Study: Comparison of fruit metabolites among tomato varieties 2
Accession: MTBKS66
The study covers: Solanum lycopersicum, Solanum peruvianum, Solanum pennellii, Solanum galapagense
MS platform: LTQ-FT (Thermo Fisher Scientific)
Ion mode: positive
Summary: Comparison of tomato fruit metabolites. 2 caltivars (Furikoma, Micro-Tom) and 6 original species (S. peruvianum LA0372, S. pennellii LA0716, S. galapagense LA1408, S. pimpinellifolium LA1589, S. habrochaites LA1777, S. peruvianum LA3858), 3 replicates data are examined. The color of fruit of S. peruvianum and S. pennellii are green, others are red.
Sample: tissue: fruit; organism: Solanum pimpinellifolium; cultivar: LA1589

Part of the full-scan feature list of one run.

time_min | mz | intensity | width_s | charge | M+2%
23.45 | 869.255 | 1.5e5 | 6 | - | -
23.48 | 955.257 | 4.3e5 | 7 | 1 | -
23.48 | 378.036 | 3.3e5 | 14 | - | -
23.52 | 521.137 | 2.5e5 | 10 | - | -
23.55 | 521.129 | 5.1e6 | 10 | 1 | 2
23.55 | 521.121 | 9.3e5 | 8 | 1 | -
23.55 | 1041.257 | 8.7e5 | 8 | 1 | 15
23.58 | 1164.047 | 1.0e5 | 7 | 1 | -
23.67 | 703.319 | 9.7e4 | 8 | 1 | -
23.75 | 235.181 | 3.2e5 | 7 | 1 | -
23.78 | 551.139 | 3.7e5 | 8 | 1 | -
23.80 | 235.181 | 3.7e5 | 23 | - | -
23.80 | 300.123 | 2.5e5 | 6 | - | -
23.89 | 521.129 | 6.4e5 | 11 | 1 | -
23.89 | 376.039 | 3.8e5 | 7 | - | -
23.98 | 235.180 | 3.8e5 | 38 | 1 | -
24.15 | 235.181 | 3.6e5 | 9 | 1 | -
24.21 | 330.134 | 3.7e5 | 9 | 1 | -
24.24 | 380.033 | 1.1e5 | 85 | - | -
24.36 | 521.129 | 3.6e5 | 9 | 1 | -
24.83 | 807.344 | 2.3e5 | 15 | 1 | -
24.96 | 235.181 | 3.6e5 | 11 | - | -
25.05 | 224.186 | 1.7e5 | 9 | 1 | -
25.05 | 207.159 | 9.8e4 | 9 | - | -
25.10 | 380.032 | 1.2e5 | 57 | - | -
25.17 | 235.180 | 3.8e5 | 9 | 1 | -
25.20 | 807.343 | 1.1e6 | 10 | 1 | 9
25.51 | 235.180 | 3.7e5 | 27 | - | -
25.75 | 284.128 | 2.6e5 | 7 | 1 | -
25.78 | 284.128 | 2.7e5 | 11 | 1 | -
26.11 | 235.180 | 3.6e5 | 39 | 1 | -
26.14 | 380.033 | 1.1e5 | 10 | - | -
26.17 | 314.138 | 1.9e5 | 6 | 1 | -
26.43 | 541.264 | 3.0e5 | 8 | 1 | -
26.50 | 235.180 | 3.6e5 | 23 | - | -
26.62 | 235.181 | 3.5e5 | 8 | - | -
26.79 | 235.180 | 3.7e5 | 27 | - | -
27.15 | 235.180 | 3.8e5 | 29 | 1 | -
27.15 | 581.165 | 1.6e5 | 10 | 1 | -
27.21 | 235.181 | 3.7e5 | 17 | - | -
27.72 | 235.180 | 3.8e5 | 39 | 1 | -
28.16 | 235.180 | 3.8e5 | 26 | - | -
28.31 | 273.075 | 3.8e6 | 9 | 1 | 1
28.43 | 274.079 | 1.2e5 | 7 | - | -
28.54 | 235.180 | 3.8e5 | 24 | - | -
29.18 | 273.076 | 1.7e5 | 11 | 1 | -
29.23 | 273.076 | 1.2e5 | 11 | 1 | -
29.86 | 235.181 | 4.1e5 | 8 | 1 | 1
30.37 | 316.284 | 4.9e5 | 9 | 1 | -
30.63 | 235.180 | 4.5e5 | 26 | - | -
31.25 | 235.180 | 4.5e5 | 41 | - | -
31.36 | 235.181 | 4.1e5 | 11 | 1 | -
31.48 | 318.300 | 1.4e6 | 9 | 1 | -
31.85 | 235.180 | 4.4e5 | 10 | 1 | -
32.06 | 380.032 | 1.4e5 | 387 | - | -
32.32 | 235.181 | 3.9e5 | 14 | - | -
32.39 | 380.033 | 1.4e5 | 10 | - | -
32.82 | 235.180 | 4.7e5 | 33 | - | -
32.90 | 235.181 | 4.5e5 | 7 | 1 | -
33.05 | 235.180 | 4.6e5 | 29 | - | -
33.14 | 235.181 | 4.1e5 | 9 | - | -
33.18 | 380.032 | 1.6e5 | 36 | - | -
33.34 | 235.180 | 5.1e5 | 13 | 1 | -
33.43 | 380.032 | 1.6e5 | 25 | - | -
33.53 | 235.181 | 4.1e5 | 8 | - | -
33.66 | 380.032 | 1.5e5 | 63 | 1 | 9
33.70 | 266.233 | 1.1e5 | 10 | - | -
33.83 | 235.180 | 4.8e5 | 48 | 1 | -
33.96 | 235.181 | 4.1e5 | 8 | - | -
34.02 | 249.206 | 2.7e5 | 9 | 1 | -
34.08 | 387.180 | 1.5e5 | 10 | - | -
34.10 | 266.233 | 5.0e5 | 19 | - | -
34.10 | 249.206 | 4.2e5 | 8 | 1 | -
34.16 | 249.206 | 3.8e5 | 12 | 1 | -
34.22 | 249.206 | 3.0e5 | 9 | - | -
34.28 | 376.039 | 4.9e5 | 7 | - | -
34.30 | 266.233 | 2.1e5 | 7 | - | -
34.33 | 235.181 | 4.1e5 | 17 | - | -
34.47 | 253.085 | 7.3e6 | 10 | 1 | 1
34.47 | 505.164 | 1.1e6 | 10 | 1 | 5
34.47 | 254.089 | 1.1e6 | 12 | 1 | -
34.59 | 235.181 | 5.2e5 | 8 | - | -
34.64 | 254.090 | 1.0e5 | 6 | - | -
34.67 | 376.038 | 5.6e5 | 684 | 1 | -
34.75 | 235.180 | 5.2e5 | 17 | - | -
35.01 | 235.180 | 5.2e5 | 25 | - | -
35.04 | 376.039 | 5.0e5 | 7 | - | -
35.28 | 376.038 | 4.9e5 | 5 | - | -
35.49 | 376.038 | 5.7e5 | 41 | 1 | 96
35.49 | 235.180 | 5.6e5 | 29 | - | -
35.49 | 380.032 | 1.8e5 | 234 | - | -
35.73 | 235.181 | 4.6e5 | 7 | - | -
35.85 | 235.181 | 4.9e5 | 9 | - | -
35.88 | 377.042 | 8.8e4 | 16 | - | -
35.91 | 235.180 | 5.9e5 | 29 | - | -
35.94 | 518.325 | 9.3e4 | 11 | 1 | -
36.12 | 376.038 | 5.7e5 | 22 | - | -
36.21 | 329.005 | 1.1e5 | 7 | 1 | 29
36.23 | 378.036 | 5.3e5 | 16 | - | -
36.23 | 811.418 | 1.1e5 | 1204 | 1 | -
36.26 | 235.181 | 5.6e5 | 25 | - | -
36.26 | 327.008 | 1.3e5 | 15 | - | -
36.42 | 540.947 | 9.3e4 | 607 | - | -
36.51 | 376.038 | 5.6e5 | 35 | - | -
36.54 | 235.181 | 5.1e5 | 9 | 1 | -
36.84 | 378.036 | 5.4e5 | 9 | - | -
37.03 | 235.180 | 5.8e5 | 35 | - | -
37.11 | 478.293 | 5.0e5 | 11 | 1 | -
37.13 | 378.035 | 5.8e5 | 132 | - | -
37.24 | 376.038 | 5.9e5 | 33 | 1 | -
37.24 | 235.181 | 5.4e5 | 7 | - | -
37.36 | 235.181 | 4.9e5 | 7 | - | -
37.61 | 235.181 | 5.7e5 | 9 | 1 | -
37.64 | 376.038 | 5.8e5 | 22 | 1 | 89
37.81 | 478.293 | 5.5e5 | 11 | 1 | 2
37.83 | 235.181 | 5.0e5 | 6 | - | -
38.02 | 415.212 | 5.2e5 | 10 | 1 | -
38.02 | 846.445 | 1.5e5 | 10 | 1 | -
38.02 | 790.245 | 1.1e5 | 13 | 1 | 91
38.05 | 432.239 | 1.9e5 | 12 | 1 | -
38.05 | 1023.489 | 1.2e5 | 13 | 1 | 17
38.25 | 235.181 | 5.5e5 | 7 | 1 | -
38.31 | 376.038 | 5.7e5 | 49 | 1 | 102
38.52 | 378.036 | 5.3e5 | 12 | - | -
38.63 | 780.556 | 1.3e5 | 316 | - | -
38.69 | 235.181 | 5.2e5 | 8 | 1 | -
38.79 | 520.340 | 7.6e5 | 12 | 1 | 2
38.82 | 520.332 | 1.0e5 | 12 | 1 | -
38.84 | 524.372 | 1.0e5 | 32 | 1 | -
38.92 | 376.038 | 5.7e5 | 39 | 1 | 101
39.20 | 378.035 | 5.9e5 | 23 | 1 | 28
39.26 | 235.181 | 5.4e5 | 9 | - | -
39.35 | 378.036 | 5.2e5 | 7 | - | -
39.44 | 235.181 | 5.3e5 | 7 | 1 | -
39.65 | 520.340 | 9.2e5 | 12 | 1 | 2
39.65 | 520.332 | 1.2e5 | 12 | 1 | -
39.67 | 378.036 | 5.5e5 | 6 | 1 | -
39.72 | 235.181 | 6.2e5 | 80 | 1 | -
39.72 | 378.035 | 5.8e5 | 21 | 1 | -
39.85 | 380.033 | 1.3e5 | 8 | - | -
39.85 | 338.343 | 1.3e5 | 11 | - | -
39.95 | 454.293 | 9.1e5 | 12 | 1 | 1
39.95 | 454.287 | 1.2e5 | 12 | 1 | 6
40.21 | 376.038 | 5.8e5 | 101 | 1 | 100
40.21 | 540.613 | 1.1e5 | 737 | - | -
40.29 | 378.036 | 5.4e5 | 5 | - | -
40.37 | 480.309 | 2.7e5 | 12 | 1 | -
40.44 | 759.574 | 2.1e5 | 518 | - | -
40.46 | 338.342 | 5.3e5 | 23 | - | -
40.46 | 236.184 | 8.9e4 | 12 | - | -
40.46 | 377.042 | 8.8e4 | 41 | - | -
40.62 | 758.570 | 4.7e5 | 542 | - | -
40.67 | 339.345 | 1.6e5 | 18 | - | -
40.80 | 378.035 | 5.8e5 | 37 | 1 | -
40.85 | 236.184 | 8.8e4 | 20 | - | -
41.19 | 235.181 | 5.7e5 | 6 | 1 | -
41.21 | 480.310 | 1.4e5 | 13 | 1 | -
41.27 | 338.343 | 1.3e6 | 10 | - | -
41.43 | 378.035 | 5.8e5 | 23 | 1 | 2
41.43 | 339.345 | 3.0e5 | 90 | - | -
41.49 | 235.181 | 5.7e5 | 7 | 1 | -
41.54 | 338.342 | 1.4e6 | 61 | - | -
41.63 | 235.181 | 6.4e5 | 61 | 1 | -
41.63 | 377.042 | 8.9e4 | 17 | - | -
41.66 | 338.342 | 1.4e6 | 20 | 1 | 2
41.85 | 235.180 | 6.4e5 | 7 | 1 | -
41.85 | 378.035 | 5.9e5 | 30 | - | -
42.08 | 338.342 | 1.0e6 | 21 | - | -
42.13 | 235.181 | 6.1e5 | 7 | - | -
42.19 | 377.042 | 8.8e4 | 9 | - | -
42.29 | 378.036 | 5.4e5 | 8 | - | -
42.44 | 378.035 | 6.0e5 | 55 | 1 | -
42.50 | 338.342 | 4.1e5 | 14 | - | -
42.53 | 378.036 | 5.6e5 | 9 | - | -
42.59 | 235.181 | 5.7e5 | 7 | - | -
42.68 | 378.036 | 5.9e5 | 7 | - | -
42.71 | 338.342 | 2.3e5 | 15 | - | -
42.95 | 496.340 | 8.7e5 | 19 | 1 | 2
42.98 | 496.333 | 1.0e5 | 20 | 1 | -
43.01 | 235.181 | 6.1e5 | 6 | - | -
43.08 | 236.184 | 8.8e4 | 51 | - | -
43.21 | 235.181 | 5.8e5 | 6 | - | -
43.29 | 522.356 | 5.0e5 | 18 | 1 | 3
43.37 | 235.181 | 6.6e5 | 7 | - | -
43.49 | 378.035 | 6.3e5 | 54 | - | -
43.52 | 775.538 | 2.6e5 | 42 | 1 | 8
43.52 | 613.485 | 2.6e5 | 42 | - | -
43.55 | 937.592 | 1.7e5 | 42 | 1 | 15
43.58 | 954.619 | 1.0e5 | 42 | 1 | 19
43.64 | 295.227 | 1.6e5 | 11 | 1 | -
43.67 | 614.488 | 1.0e5 | 42 | - | -
44.00 | 378.035 | 6.3e5 | 44 | - | -
44.09 | 236.184 | 9.1e4 | 42 | - | -
44.28 | 380.033 | 1.9e5 | 406 | - | -
44.28 | 236.184 | 8.7e4 | 19 | - | -
44.34 | 379.039 | 9.2e4 | 57 | - | -
44.46 | 779.570 | 1.9e5 | 64 | - | -
44.59 | 617.516 | 1.8e5 | 68 | 1 | 7
44.59 | 958.650 | 9.7e4 | 68 | - | -
44.71 | 941.624 | 1.2e5 | 65 | - | -
44.74 | 380.033 | 1.5e5 | 7 | - | -
44.80 | 378.035 | 6.1e5 | 35 | - | -
44.88 | 522.357 | 2.2e5 | 24 | 1 | -
44.88 | 379.039 | 8.7e4 | 75 | - | -
45.08 | 236.184 | 9.9e4 | 44 | - | -
45.37 | 235.181 | 6.4e5 | 7 | 1 | -
45.61 | 236.184 | 9.4e4 | 23 | - | -
45.67 | 378.035 | 6.6e5 | 104 | 1 | 2
45.67 | 376.038 | 6.4e5 | 682 | - | -
45.83 | 377.042 | 9.2e4 | 29 | - | -
46.13 | 443.389 | 1.1e5 | 45 | - | -
46.13 | 425.378 | 9.2e4 | 40 | - | -
46.13 | 236.184 | 9.1e4 | 31 | - | -
46.19 | 460.416 | 1.5e5 | 53 | - | -
46.64 | 236.184 | 9.0e4 | 17 | - | -
46.81 | 235.181 | 7.4e5 | 257 | - | -
46.81 | 378.035 | 6.2e5 | 14 | - | -
46.87 | 377.042 | 9.9e4 | 40 | - | -
46.90 | 378.035 | 6.6e5 | 80 | - | -
46.90 | 236.184 | 9.6e4 | 31 | - | -
47.35 | 377.042 | 9.0e4 | 37 | - | -
47.49 | 236.184 | 9.6e4 | 32 | - | -
47.57 | 716.524 | 3.5e5 | 163 | - | -
47.57 | 741.529 | 1.8e5 | 106 | 1 | -
47.68 | 610.291 | 1.5e5 | 13 | - | -
47.76 | 235.181 | 7.0e5 | 57 | - | -
47.76 | 740.524 | 4.6e5 | 106 | - | -
47.76 | 717.529 | 1.3e5 | 159 | - | -
47.84 | 236.184 | 9.4e4 | 24 | - | -
47.89 | 380.034 | 1.4e5 | 10 | - | -
48.33 | 236.184 | 1.1e5 | 35 | - | -
48.69 | 377.042 | 9.1e4 | 56 | - | -
49.06 | 236.184 | 9.3e4 | 29 | - | -
49.15 | 235.181 | 6.5e5 | 7 | - | -
49.26 | 235.181 | 7.1e5 | 49 | 1 | -
49.26 | 378.035 | 6.1e5 | 78 | - | -
49.26 | 377.042 | 8.9e4 | 116 | - | -
49.35 | 739.512 | 1.1e5 | 76 | - | -
49.46 | 378.035 | 5.8e5 | 24 | - | -
49.52 | 738.509 | 2.6e5 | 79 | - | -
49.61 | 236.184 | 9.7e4 | 33 | - | -
49.84 | 378.035 | 6.0e5 | 38 | 1 | -
50.07 | 235.181 | 5.9e5 | 7 | - | -
50.16 | 378.036 | 5.7e5 | 12 | - | -
50.22 | 235.181 | 7.2e5 | 84 | 1 | -
50.38 | 236.184 | 1.0e5 | 44 | - | -
50.65 | 378.035 | 6.0e5 | 49 | - | -
50.98 | 236.184 | 9.4e4 | 36 | - | -
51.31 | 714.509 | 1.7e5 | 70 | 1 | -
51.40 | 236.184 | 8.9e4 | 31 | - | -
51.85 | 378.035 | 6.0e5 | 57 | - | -
51.88 | 615.500 | 1.9e5 | 38 | - | -
51.88 | 777.554 | 1.3e5 | 38 | - | -
52.01 | 235.181 | 6.5e5 | 8 | 1 | -
52.01 | 377.042 | 9.6e4 | 51 | - | -
52.05 | 956.634 | 9.1e4 | 45 | 1 | 15
52.08 | 235.181 | 7.1e5 | 147 | 1 | -
52.14 | 378.035 | 5.9e5 | 67 | 1 | 1
52.61 | 376.038 | 5.9e5 | 115 | - | -
52.67 | 236.184 | 9.6e4 | 40 | - | -
53.02 | 236.184 | 8.9e4 | 27 | - | -
53.17 | 235.181 | 6.1e5 | 9 | - | -
53.51 | 380.034 | 1.3e5 | 9 | - | -
53.54 | 794.582 | 1.4e5 | 35 | 1 | 10
53.57 | 378.035 | 5.3e5 | 59 | - | -
53.63 | 236.184 | 9.4e4 | 24 | - | -
53.94 | 1123.683 | 1.8e5 | 184 | - | -
54.24 | 1124.687 | 1.2e5 | 186 | 1 | -
54.27 | 236.184 | 8.8e4 | 25 | - | -
54.36 | 378.035 | 5.5e5 | 33 | - | -
54.57 | 236.184 | 9.1e4 | 15 | - | -
54.67 | 378.035 | 5.3e5 | 15 | - | -
54.70 | 714.553 | 3.7e5 | 29 | 1 | 8
54.73 | 235.181 | 6.4e5 | 10 | - | -
54.83 | 236.184 | 8.8e4 | 13 | - | -
55.05 | 376.038 | 9.8e5 | 65 | 1 | 97
55.08 | 235.181 | 8.1e5 | 18 | 1 | -
55.08 | 380.033 | 2.9e5 | 5 | 1 | 8
55.10 | 376.040 | 8.9e5 | 14 | 1 | 106
55.10 | 610.290 | 5.6e5 | 15 | - | -
55.10 | 540.615 | 3.0e5 | 13 | 3 | -
55.10 | 308.002 | 2.5e5 | 7 | - | -
55.13 | 380.034 | 2.8e5 | 12 | 1 | 8
55.21 | 308.001 | 5.6e5 | 12 | 1 | 17
55.28 | 311.996 | 1.8e5 | 25 | - | -
55.34 | 376.040 | 1.1e5 | 22 | - | -
55.36 | 309.999 | 4.5e5 | 11 | - | -
55.39 | 610.289 | 4.1e5 | 9 | - | -
55.46 | 308.001 | 6.8e5 | 29 | 1 | 84
55.52 | 235.181 | 2.4e5 | 8 | - | -
55.52 | 311.997 | 1.4e5 | 6 | 1 | 9
55.72 | 610.290 | 3.2e5 | 6 | - | -
55.82 | 308.001 | 6.4e5 | 11 | 1 | 71
55.82 | 235.181 | 2.8e5 | 6 | 1 | -
55.82 | 311.995 | 1.7e5 | 32 | - | -
56.18 | 609.287 | 9.1e5 | 8 | - | -
56.18 | 308.002 | 4.2e5 | 9 | - | -
56.18 | 310.000 | 4.1e5 | 8 | - | -
56.18 | 235.182 | 2.0e5 | 6 | - | -
56.18 | 311.997 | 1.4e5 | 8 | - | -
56.26 | 309.998 | 4.8e5 | 29 | - | -
56.36 | 308.002 | 5.6e5 | 6 | 1 | -
56.47 | 311.994 | 1.2e5 | 6 | - | -
56.52 | 308.001 | 7.8e5 | 20 | 1 | -
56.52 | 311.002 | 8.8e4 | 26 | - | -
56.62 | 309.999 | 3.3e5 | 6 | - | -
56.70 | 308.002 | 4.3e5 | 8 | - | -
56.75 | 609.287 | 8.2e5 | 11 | - | -
56.75 | 810.428 | 5.5e5 | 12 | 2 | -
56.75 | 311.997 | 1.3e5 | 9 | - | -
56.93 | 311.997 | 1.3e5 | 9 | - | -
